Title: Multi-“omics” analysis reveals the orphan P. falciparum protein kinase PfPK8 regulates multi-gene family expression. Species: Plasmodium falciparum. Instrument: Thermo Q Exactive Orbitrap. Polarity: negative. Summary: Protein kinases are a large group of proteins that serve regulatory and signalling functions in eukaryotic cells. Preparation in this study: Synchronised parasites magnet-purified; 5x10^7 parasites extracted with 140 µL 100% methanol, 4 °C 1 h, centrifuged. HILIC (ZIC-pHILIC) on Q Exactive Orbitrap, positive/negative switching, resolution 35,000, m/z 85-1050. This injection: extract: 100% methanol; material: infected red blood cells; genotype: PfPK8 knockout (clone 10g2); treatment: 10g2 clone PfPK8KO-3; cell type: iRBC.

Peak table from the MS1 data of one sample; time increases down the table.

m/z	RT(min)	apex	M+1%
180.958	25.82	1.7e5	12
222.915	25.82	1.1e5	-
328.879	25.82	8.4e4	-
262.907	25.82	6.4e4	-
204.913	25.82	6.3e4	-
224.916	25.82	6.1e4	-
158.934	25.82	5.2e4	-
158.944	25.82	5.1e4	-
246.930	25.84	1.6e5	14
394.850	25.84	7.7e4	-
418.868	25.84	6.4e4	-
286.922	25.84	5.6e4	-
224.906	25.84	5.3e4	-
303.903	25.86	1.5e5	19
250.921	25.86	1.2e5	24
291.895	25.86	8.8e4	-
352.894	25.86	8.2e4	-
239.930	25.86	6.9e4	-
436.838	25.86	6.2e4	-
283.907	25.86	6.1e4	-
292.910	25.86	5.8e4	-
434.843	25.86	5.3e4	-
356.885	25.88	1.4e5	28
336.887	25.88	1.4e5	29
397.859	25.88	1.0e5	-
364.873	25.88	8.8e4	-
311.891	25.88	8.7e4	-
450.842	25.88	6.8e4	-
112.999	25.88	5.6e4	-
89.024	25.89	2.7e5	-
409.867	25.89	1.2e5	21
344.877	25.89	1.2e5	-
462.847	25.89	8.6e4	32
442.853	25.89	8.5e4	22
417.855	25.89	8.0e4	-
376.864	25.89	5.2e4	-
100.977	25.91	1.1e5	-
548.818	25.91	7.8e4	-
515.830	25.91	6.9e4	36
98.967	25.91	5.6e4	-
621.800	25.91	5.5e4	-
568.814	25.91	5.3e4	-
689.441	25.94	5.5e4	-
101.024	25.96	8.5e4	-
122.957	25.96	8.4e4	-
780.749	25.96	7.6e4	-
767.745	25.96	6.1e4	-
845.728	25.96	5.2e4	-
661.450	25.96	5.1e4	-
895.367	25.98	1.1e5	-
100.996	25.98	6.1e4	-
919.696	25.98	5.5e4	-
1003.671	25.99	9.0e4	-
705.798	25.99	5.5e4	-
833.743	26.01	8.7e4	-
864.731	26.01	8.3e4	-
732.760	26.01	6.3e4	-
100.978	26.03	4.3e5	-
122.957	26.03	4.0e5	-
112.977	26.03	2.6e5	-
140.966	26.04	2.2e5	-
966.010	26.04	1.0e5	-
878.211	26.06	5.7e4	-
166.943	26.08	2.7e5	-
184.951	26.08	1.9e5	-
206.929	26.08	1.9e5	-
89.024	26.09	2.9e5	-
727.778	26.09	8.5e4	-
162.946	26.11	2.3e5	-
739.760	26.11	2.0e5	-
162.975	26.13	2.6e5	-
112.994	26.13	2.3e5	-
792.245	26.13	1.7e5	-
817.400	26.13	1.5e5	-
103.412	26.13	8.0e4	-
152.978	26.14	3.6e5	-
188.967	26.14	2.8e5	-
294.958	26.14	1.6e5	-
294.868	26.16	4.6e5	-
400.812	26.16	4.2e5	-
122.981	26.16	4.2e5	-
313.917	26.16	3.8e5	-
334.854	26.16	3.7e5	-
760.752	26.16	3.4e5	-
208.954	26.16	3.3e5	-
124.983	26.16	1.6e5	-
91.636	26.16	1.2e5	-
825.227	26.16	1.2e5	-
442.864	26.17	4.8e5	-
683.440	26.17	4.7e5	-
508.838	26.17	3.7e5	-
468.855	26.17	3.4e5	-
547.828	26.17	2.4e5	-
420.863	26.17	2.4e5	-
780.758	26.17	2.2e5	-
719.264	26.19	2.8e5	140
866.717	26.19	2.7e5	-
146.980	26.19	2.3e5	-
241.921	26.19	2.2e5	-
944.023	26.19	2.1e5	-
